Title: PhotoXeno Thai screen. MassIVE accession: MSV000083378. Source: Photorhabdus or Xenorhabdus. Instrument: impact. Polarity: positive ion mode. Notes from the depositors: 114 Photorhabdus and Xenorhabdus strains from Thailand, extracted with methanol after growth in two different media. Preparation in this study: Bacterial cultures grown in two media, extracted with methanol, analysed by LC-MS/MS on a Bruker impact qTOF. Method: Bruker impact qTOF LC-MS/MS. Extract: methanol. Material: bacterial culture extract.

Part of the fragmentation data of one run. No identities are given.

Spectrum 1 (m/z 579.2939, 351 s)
mz: [229.154,326.207,579.296,570.783,230.158,571.284,212.103,440.250,183.149,309.143,327.210,254.150,116.070,577.298,571.787,167.081,263.139,534.221]
RelativeIntensity: [100,24,15,13,12,10,8,6,6,6,5,5,5,4,4,4,4,3]

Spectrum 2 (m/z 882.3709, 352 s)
mz: [425.192,426.195,250.143,407.181,427.198,232.133,229.154,251.148,233.117,390.151,408.172,215.107]
RelativeIntensity: [100,26,17,7,5,4,3,3,2,2,2,1]

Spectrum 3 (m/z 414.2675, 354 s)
mz: [414.266,321.227,188.070,321.729,159.092,205.097,116.069,211.107,265.185,229.156,149.023,141.101,322.229,129.101,126.101,241.165,130.064,120.080]
RelativeIntensity: [100,22,8,8,7,5,5,4,2,2,2,2,2,2,1,1,1,1]

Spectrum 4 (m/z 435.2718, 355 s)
mz: [413.277,413.778,320.237,414.279,116.070,320.739,188.070,435.270,229.155,159.092,383.751,414.780,264.197,205.097,392.264,404.762,290.713,120.079]
RelativeIntensity: [100,46,16,13,9,6,5,5,4,3,3,2,2,2,2,2,2,2]

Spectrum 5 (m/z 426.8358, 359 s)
mz: [298.176,263.139,397.244,199.108,197.128,171.113,169.133,296.197,360.191,280.166,369.249,398.247,299.179,395.265,264.142,232.134,250.144,199.144]
RelativeIntensity: [100,81,68,67,60,48,48,35,29,20,18,16,13,13,12,10,10,9]

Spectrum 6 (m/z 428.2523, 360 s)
mz: [263.139,397.244,360.192,298.176,297.187,296.196,199.107,197.128,297.688,264.142,398.247,369.249,395.265,171.113,169.133,361.195,345.713,280.165]
RelativeIntensity: [100,64,62,51,49,24,20,20,16,14,14,13,13,12,12,12,9,8]

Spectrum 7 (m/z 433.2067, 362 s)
mz: [155.070,263.139,199.107,298.178,116.070,171.114,299.181,197.129,397.245,169.133,398.247,120.080,433.207,264.142,111.043,198.133,296.198,297.200]
RelativeIntensity: [100,96,92,79,78,67,66,64,60,54,54,40,38,37,36,32,32,31]

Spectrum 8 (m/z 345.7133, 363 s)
mz: [183.059,325.124,342.146,116.070,215.079,120.080,130.065,326.127,169.076,343.157,289.111,296.142,213.122,132.101,199.111,299.145,297.147,344.142]
RelativeIntensity: [100,51,50,41,40,27,21,20,20,18,17,15,12,12,12,11,10,10]

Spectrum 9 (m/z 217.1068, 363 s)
mz: [130.064,191.082,132.044,173.094,97.967,106.063,174.115,121.075,155.070,120.080,159.079,98.063,107.049,148.079,146.066,204.092,104.048,95.086]
RelativeIntensity: [100,58,43,26,26,24,21,20,20,18,16,16,16,15,15,15,14,14]

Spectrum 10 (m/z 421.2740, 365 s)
mz: [421.274,328.234,328.735,188.071,159.092,272.194,255.181,205.097,149.022,250.143,126.102,232.133,238.155,305.232,329.237,253.166,263.189,102.091]
RelativeIntensity: [100,18,7,3,2,2,2,2,2,2,1,1,1,1,1,1,1,1]

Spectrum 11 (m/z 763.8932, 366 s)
mz: [244.129,360.192,245.131,147.076,326.207,656.321,229.155,263.138,361.194,274.091,365.218,204.087,357.211,126.053,116.069,763.892,657.328,609.335]
RelativeIntensity: [100,17,15,11,10,9,8,7,5,5,5,5,4,4,4,4,3,3]

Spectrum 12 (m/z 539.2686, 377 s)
mz: [116.070,229.155,155.070,217.108,433.206,173.081,120.080,326.208,537.210,211.143,183.150,213.126,230.157,427.252,261.134,169.133,227.128,263.137]
RelativeIntensity: [100,87,81,72,68,64,46,42,40,39,32,30,28,27,27,23,21,20]

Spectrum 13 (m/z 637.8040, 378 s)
mz: [229.155,136.075,326.208,116.070,227.102,235.119,110.070,211.143,169.133,137.078,326.171,285.171,485.732,635.373,191.048,183.149,567.272,213.119]
RelativeIntensity: [100,63,62,48,42,25,23,22,20,19,19,17,16,16,15,14,14,13]

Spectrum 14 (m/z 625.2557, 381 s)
mz: [625.257,621.262,622.266,229.155,212.102,623.268,281.149,326.207,519.194,309.143,345.154,230.158,395.191,493.214,440.250,606.310,387.154,167.082]
RelativeIntensity: [100,60,31,26,7,6,4,3,3,3,2,2,2,2,2,1,1,1]

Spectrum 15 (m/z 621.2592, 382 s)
mz: [621.262,229.154,326.207,212.103,281.150,493.215,345.152,217.108,230.157,173.081,309.143,387.151,219.078,440.247,519.195,116.071,167.081,327.211]
RelativeIntensity: [100,19,6,5,4,3,3,2,2,2,2,2,2,2,2,1,1,1]

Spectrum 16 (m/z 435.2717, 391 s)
mz: [413.277,413.778,320.237,414.280,320.739,188.070,414.784,383.753,435.272,404.764,159.092,290.712,264.197,321.239,392.266,205.096,126.101,405.268]
RelativeIntensity: [100,46,18,12,6,3,3,3,3,3,3,3,2,2,2,2,2,2]

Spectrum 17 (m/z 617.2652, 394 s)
mz: [326.207,357.112,229.155,617.269,116.070,268.201,232.064,261.135,358.115,449.192,217.130,296.198,229.097,184.058,329.115,245.125,215.104,327.209]
RelativeIntensity: [100,51,36,30,29,20,16,12,11,10,10,9,9,8,8,7,7,7]

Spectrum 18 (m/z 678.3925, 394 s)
mz: [353.197,212.119,678.396,211.144,449.192,229.156,325.202,326.208,213.121,563.336,354.201,360.191,116.069,263.141,327.215,240.113,185.106,390.155]
RelativeIntensity: [100,82,61,49,46,42,32,31,30,29,25,21,20,17,17,16,15,15]

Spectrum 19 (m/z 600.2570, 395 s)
mz: [449.191,229.154,247.119,116.069,131.116,155.070,173.081,360.191,217.108,211.146,149.070,450.195,259.107,275.114,326.208,365.166,232.133,215.105]
RelativeIntensity: [100,73,68,57,55,48,40,40,37,37,32,31,30,29,26,25,24,19]

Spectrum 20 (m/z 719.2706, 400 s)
mz: [229.153,326.209,360.193,170.044,441.314,244.129,441.299,477.346,491.224,486.177,327.211,440.253,230.114,411.202,116.069,449.196,358.270,286.179]
RelativeIntensity: [100,89,47,43,33,29,28,24,22,22,21,20,19,19,18,18,18,17]

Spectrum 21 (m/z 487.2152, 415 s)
mz: [487.215,427.163,116.069,211.144,357.125,485.168,229.153,412.152,131.050,356.120,394.195,293.116,130.064,399.169,184.075,409.155,411.142,218.090]
RelativeIntensity: [100,19,9,7,6,5,5,4,4,4,4,4,4,4,4,4,4,4]

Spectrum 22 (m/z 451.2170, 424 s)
mz: [225.090,267.138,217.107,142.084,326.242,114.090,129.100,339.190,207.080,447.289,439.330,320.758,133.058,213.158,155.073,196.136,447.313,215.105]
RelativeIntensity: [100,52,30,24,23,20,18,16,16,16,14,13,13,13,11,11,11,11]

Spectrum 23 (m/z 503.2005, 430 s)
mz: [120.080,233.165,245.186,261.160,234.168,374.245,262.160,121.083,246.189,503.204,122.070,485.254,392.256,137.060,243.047,347.124,201.088,170.058]
RelativeIntensity: [100,88,83,75,14,13,10,10,9,9,9,8,7,6,6,5,4,4]

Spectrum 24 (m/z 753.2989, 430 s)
mz: [753.303,749.308,750.312,751.313,647.242,515.199,259.078,473.191,621.258,229.154,489.221,267.138,217.108,391.143,244.124,516.198,129.102,173.081]
RelativeIntensity: [100,50,29,11,3,3,2,2,2,2,2,2,2,2,2,2,1,1]

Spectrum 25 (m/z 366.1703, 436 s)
mz: [281.101,349.143,273.064,111.043,105.033,101.057,174.085,305.111,138.072,183.081,267.137,134.028,145.017,272.110,155.070,252.075,366.171,95.083]
RelativeIntensity: [100,74,58,55,43,38,37,37,35,35,34,31,31,30,30,28,28,27]

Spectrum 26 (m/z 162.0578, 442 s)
mz: [115.053,144.080,116.058,143.072,106.989,117.070,121.072,103.051,101.039,116.975,119.022,130.075,134.974,121.039,117.057,128.062,160.079,107.949]
RelativeIntensity: [100,36,25,25,22,21,19,18,18,15,13,13,13,11,11,11,11,10]

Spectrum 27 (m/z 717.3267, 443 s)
mz: [717.329,326.207,229.155,365.217,327.213,490.268,449.188,188.094,548.255,252.133,393.211,366.219,324.161,561.255,360.189,561.751,408.167,530.249]
RelativeIntensity: [100,17,8,7,4,3,3,3,3,2,2,2,2,2,2,2,2,2]

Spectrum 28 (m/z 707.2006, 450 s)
mz: [324.159,325.162,356.131,357.134,326.204,229.155,220.096,265.031,340.064,211.144,211.019,439.292,233.107,326.163,308.092,296.129,183.151,130.049]
RelativeIntensity: [100,29,27,10,10,9,9,9,7,6,6,6,5,5,4,3,3,3]

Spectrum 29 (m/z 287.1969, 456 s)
mz: [133.060,243.048,116.033,95.084,155.142,172.171,197.042,99.006,210.066,244.050,105.068,117.068,225.038,181.063,103.053,101.059,150.981,151.007]
RelativeIntensity: [100,50,32,29,27,23,20,19,17,13,13,12,11,10,9,8,8,8]

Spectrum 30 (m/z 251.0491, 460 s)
mz: [105.069,106.071,117.958,115.959,103.053,155.047,203.082,122.093,119.955,104.056,133.975,151.148,159.086,115.049,134.035,213.956,128.061,128.087]
RelativeIntensity: [100,15,15,12,11,9,8,6,6,6,6,6,6,6,6,5,5,5]

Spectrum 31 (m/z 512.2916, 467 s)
mz: [512.293,419.252,348.714,419.756,188.072,349.216,205.097,362.714,350.174,233.091,99.092,503.285,409.223,159.093,229.153,141.114,410.251,283.118]
RelativeIntensity: [100,9,9,6,4,3,3,2,2,2,2,2,2,2,2,1,1,1]

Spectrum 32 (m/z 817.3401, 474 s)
mz: [817.343,259.075,475.173,173.079,433.209,217.106,601.247,671.288,385.145]
RelativeIntensity: [100,3,1,1,1,1,1,1,1]

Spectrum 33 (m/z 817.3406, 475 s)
mz: [817.343,259.075,217.106,173.081,155.070,260.078,227.128,443.224,689.302,433.214,455.189,385.146,475.176]
RelativeIntensity: [100,3,2,1,1,1,1,1,1,1,1,1,1]

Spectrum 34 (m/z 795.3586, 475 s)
mz: [173.081,155.070,217.107,433.207,389.182,434.210,111.043,649.305,345.155,218.111,156.073,605.279,174.084,261.132,561.253,235.119,390.186,323.171]
RelativeIntensity: [100,99,98,82,44,22,17,17,15,14,13,12,11,10,10,8,7,7]

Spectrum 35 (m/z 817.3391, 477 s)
mz: [817.342,173.080,217.109,227.129,360.189,443.224,155.069,259.076,475.178,326.210,461.236,120.078,645.374,111.044,231.105,211.144,385.142,571.268]
RelativeIntensity: [100,6,5,4,4,3,3,3,3,2,2,2,2,2,2,1,1,1]

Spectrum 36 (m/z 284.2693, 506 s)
mz: [220.088,192.092,191.085,203.084,221.092,193.098,204.091,205.101,190.078,202.077,95.085,270.053,267.243,235.110,219.080,155.058,266.246,128.061]
RelativeIntensity: [100,77,56,28,19,16,15,14,11,10,7,6,6,6,6,6,6,5]

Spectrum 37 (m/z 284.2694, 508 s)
mz: [220.089,192.094,191.085,270.053,203.086,221.093,202.077,193.097,205.100,204.092,184.052,267.240,128.060,235.111,115.053,219.081,117.069,241.046]
RelativeIntensity: [100,81,54,29,29,29,24,16,15,14,12,11,11,11,10,10,9,8]

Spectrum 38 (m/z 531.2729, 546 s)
mz: [119.085,120.088,133.064,263.128,135.080,122.080,111.044,107.084,437.194,129.055,157.101,531.276,134.066,264.132]
RelativeIntensity: [100,12,11,7,5,5,2,2,2,2,2,1,1,1]

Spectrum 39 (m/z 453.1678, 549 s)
mz: [453.169,338.104,107.966,265.059,352.186,117.072,135.042,349.140,416.655,447.109,243.116,318.150,439.899,347.247,149.022,219.031,311.169,243.048]
RelativeIntensity: [100,30,28,24,24,23,22,22,22,22,21,20,20,20,19,18,18,17]

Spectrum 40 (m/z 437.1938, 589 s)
mz: [299.258,437.193,300.262,95.084,303.121,123.117,268.262,109.100,243.233,97.098,261.241,137.132,207.213,198.053,99.116,124.016,111.116]
RelativeIntensity: [100,58,14,5,4,4,4,4,4,2,2,2,2,1,1,1,1]

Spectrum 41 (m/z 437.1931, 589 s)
mz: [299.257,437.193,300.263,303.120,109.100,268.264,97.100,95.084,243.234,216.061,111.116,123.115,99.116,304.126,151.147,117.088,211.141,307.132]
RelativeIntensity: [100,90,15,11,6,5,5,5,4,3,3,3,2,2,2,2,2,2]

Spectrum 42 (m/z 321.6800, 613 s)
mz: [120.078,188.096,304.688,296.184,282.176,239.141,197.102,321.678,312.675,257.151,295.680,305.189,313.691,230.132,314.189,273.173,205.092,282.139]
RelativeIntensity: [100,93,83,80,75,73,72,69,67,59,55,55,55,50,44,42,38,36]

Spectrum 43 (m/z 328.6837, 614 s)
mz: [321.680,312.675,120.080,322.183,303.669,256.134,187.080,313.176,205.092,247.129,314.687,196.084,284.137,248.145,239.138,295.681,103.053,273.168]
RelativeIntensity: [100,78,30,30,29,26,21,19,18,16,15,14,14,12,11,11,11,11]

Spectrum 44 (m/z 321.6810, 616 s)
mz: [313.691,304.687,321.681,314.197,295.682,282.175,296.182,305.185,273.168,305.686,291.183,239.140,291.684,107.966,300.186,230.134,253.132,313.180]
RelativeIntensity: [100,96,70,47,45,42,39,38,31,31,27,24,22,21,21,20,20,19]

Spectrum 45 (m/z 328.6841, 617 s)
mz: [321.682,312.676,322.180,120.080,303.668,292.176,205.089,247.124,270.122,197.105,315.186,241.154,256.132,282.178,187.083,299.675,218.096,271.139]
RelativeIntensity: [100,77,66,59,49,44,39,29,29,28,28,27,27,25,25,24,22,22]

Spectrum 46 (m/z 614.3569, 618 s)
mz: [610.383,611.388,300.103,405.690,611.489,171.067,277.147,430.086,610.490,312.674,373.696,461.199,233.120,484.946,609.382,609.955,344.046,609.106]
RelativeIntensity: [100,35,6,5,5,5,5,5,5,5,5,5,5,4,4,4,4,4]

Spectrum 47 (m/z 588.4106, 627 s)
mz: [263.176,213.160,227.175,326.244,122.096,185.165,376.260,235.180,475.327,199.180,588.412,141.102,362.243,264.180,560.416,447.333,439.329,489.342]
RelativeIntensity: [100,99,64,64,59,53,53,48,46,34,31,30,26,23,23,21,21,20]

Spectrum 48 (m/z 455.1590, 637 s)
mz: [455.160,282.280,313.275,119.084,263.125,283.284,120.088,155.009,264.135,107.085,129.052,133.060,314.279,142.027,347.072,384.085,98.117,273.062]
RelativeIntensity: [100,40,34,19,11,9,7,5,4,4,3,3,3,3,2,2,2,2]

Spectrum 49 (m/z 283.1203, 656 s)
mz: [180.081,220.088,192.093,191.086,181.087,121.012,137.009,203.085,193.094,204.095,153.003,205.099,202.079,221.093,190.079,118.997,152.062,155.062]
RelativeIntensity: [100,40,38,22,18,16,15,10,6,6,5,5,5,5,5,4,4,4]

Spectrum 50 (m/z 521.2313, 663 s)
mz: [430.177,388.130,431.180,239.106,211.112,415.154,105.033,521.231,267.101,387.122,373.108,389.134,479.184,346.082,387.160,432.184,437.138,309.112]
RelativeIntensity: [100,37,27,15,12,11,10,10,9,9,8,6,6,5,5,4,4,4]

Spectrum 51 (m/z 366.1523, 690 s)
mz: [366.152,323.097,308.073,324.101,309.075,336.107,255.083,239.053,227.087,267.044,240.060,351.128,294.060,228.093,295.064,310.090,282.099,352.133]
RelativeIntensity: [100,24,16,6,4,4,3,2,2,2,2,2,2,2,1,1,1,1]

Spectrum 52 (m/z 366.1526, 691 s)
mz: [366.151,323.097,308.074,324.101,336.104,309.077,227.089,294.058,267.048,337.114,255.083,310.090,239.054,213.037,350.123,240.056,283.080,268.046]
RelativeIntensity: [100,21,18,7,5,5,3,3,2,2,2,2,2,2,1,1,1,1]

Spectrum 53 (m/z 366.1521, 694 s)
mz: [366.152,337.112,336.105,323.096,322.089,310.089,338.115,324.100,308.075,351.127,255.084,294.056,227.089,268.043,239.052,309.080,350.119,339.105]
RelativeIntensity: [100,14,10,8,7,4,3,2,2,2,2,2,2,2,2,1,1,1]

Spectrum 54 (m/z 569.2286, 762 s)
mz: [569.230,175.033,133.086,158.965,395.916,202.036,300.943,567.067,277.840,277.898,153.051,170.049,217.079,472.153,526.198,196.098,441.734,360.963]
RelativeIntensity: [100,2,2,2,2,2,2,2,1,1,1,1,1,1,1,1,1,1]

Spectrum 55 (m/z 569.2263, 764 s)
mz: [569.230,243.047,287.109,439.018,285.094,286.104,107.966,167.017,241.037,175.035,168.107,245.064,525.203,566.646,289.101,565.786,427.269,370.163]
RelativeIntensity: [100,14,5,5,4,4,2,2,2,2,2,2,2,2,2,2,2,2]

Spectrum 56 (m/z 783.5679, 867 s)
mz: [393.297,413.266,394.300,414.269,301.140,395.303,415.273,281.172]
RelativeIntensity: [100,52,21,12,4,2,2,1]

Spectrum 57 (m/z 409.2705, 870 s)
mz: [301.141,189.016,171.005,184.889,175.036,302.144,406.259,406.347,123.113,111.117,195.127,154.996,196.115,185.893,407.247,140.113,299.683,319.147]
RelativeIntensity: [100,44,22,11,10,7,5,4,4,3,3,3,3,3,3,2,2,2]
